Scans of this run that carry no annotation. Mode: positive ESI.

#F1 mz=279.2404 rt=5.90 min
57.072 6
67.056 50
69.072 10
79.057 12
81.072 52
83.088 5
90.861 4
93.072 8
95.088 39
97.104 5
105.073 5
107.088 5
109.104 12
121.032 5
121.105 6
123.120 8
135.120 5
137.137 8
147.122 4
149.028 100
149.137 8
161.164 5
171.040 6
173.057 13
201.052 63
219.063 88
261.226 7
279.240 45

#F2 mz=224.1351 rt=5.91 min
53.040 2
56.944 2
58.067 14
59.932 1
60.083 9
77.041 3
79.057 24
91.057 19
93.073 62
95.052 4
96.940 1
97.972 2
103.057 1
105.048 4
113.967 9
119.053 7
121.068 21
141.963 4
155.980 3
159.974 6
165.059 35
200.978 4
224.135 100

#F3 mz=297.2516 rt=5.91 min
55.056 26
57.072 13
67.056 64
69.072 35
79.057 20
81.072 100
83.088 13
85.104 16
91.057 12
93.073 24
95.088 74
105.073 12
107.089 19
109.104 27
113.100 12
121.105 20
123.120 17
131.090 11
133.105 10
135.121 17
137.136 10
139.116 10
147.121 10
149.101 11
149.137 13
261.229 20
279.240 87
297.251 10

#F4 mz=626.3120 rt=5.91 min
67.056 5
70.031 18
79.056 9
81.072 7
88.042 100
91.057 11
93.073 6
105.073 6
117.073 10
119.089 9
131.089 7
145.065 20
265.763 5
480.236 10
552.565 5
626.315 10

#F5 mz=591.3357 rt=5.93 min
81.073 1
120.085 1
136.080 21
164.075 18
180.108 6
210.122 2
211.130 7
224.138 2
225.145 6
265.142 2
269.136 2
271.114 1
283.152 5
343.175 100
344.181 2
466.247 6
467.254 4
591.334 47

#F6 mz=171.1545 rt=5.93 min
55.056 23
72.047 100
83.088 24
89.074 95
89.943 3
93.073 3
99.975 3
100.115 3
111.084 7
113.063 3
148.934 3
171.154 90

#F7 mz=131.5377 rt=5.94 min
69.072 6
72.083 2
74.098 1
79.001 3
86.099 100
88.007 53
88.115 1
89.118 1
97.012 22
100.017 1
103.058 1
115.968 8
116.975 2

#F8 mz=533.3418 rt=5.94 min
81.072 9
84.047 7
93.073 7
95.088 10
105.073 10
107.089 9
119.089 11
121.105 7
126.026 54
130.054 22
131.089 8
133.105 9
145.105 7
157.106 11
159.122 12
199.154 13
208.070 8
209.139 18
211.154 7
213.170 8
227.150 15
227.186 6
319.251 14
337.262 29
462.280 100
480.292 40
498.302 14
516.314 6

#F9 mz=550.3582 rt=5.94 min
67.056 14
69.072 10
79.057 11
81.072 32
93.073 18
95.088 25
105.073 19
107.089 22
109.104 25
119.089 25
127.116 10
131.089 9
133.105 18
135.120 10
145.105 25
147.121 13
157.105 9
159.122 22
171.122 18
199.154 12
201.169 9
213.169 16
241.202 10
255.219 10
363.314 15
381.326 100
399.337 100
417.347 81

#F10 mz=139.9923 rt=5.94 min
57.937 39
58.067 15
116.975 100
125.626 5

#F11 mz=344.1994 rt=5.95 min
55.056 14
57.072 21
58.997 11
67.056 27
69.072 20
71.088 24
79.056 26
81.072 29
83.051 10
83.088 10
85.104 15
88.042 14
93.073 13
95.088 39
96.047 11
105.073 14
109.068 10
119.089 10
121.105 11
122.030 11
155.147 17
222.192 61
223.175 35
239.153 87
240.203 16
280.181 19
326.187 17
344.199 100

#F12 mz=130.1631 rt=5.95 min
57.072 9
60.002 1
74.026 9
74.099 12
78.001 3
84.083 3
86.009 2
86.099 1
87.007 26
88.115 52
96.012 2
113.967 5
130.163 100

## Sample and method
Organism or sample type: Mus musculus
Mass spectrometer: Q Exactive
Study: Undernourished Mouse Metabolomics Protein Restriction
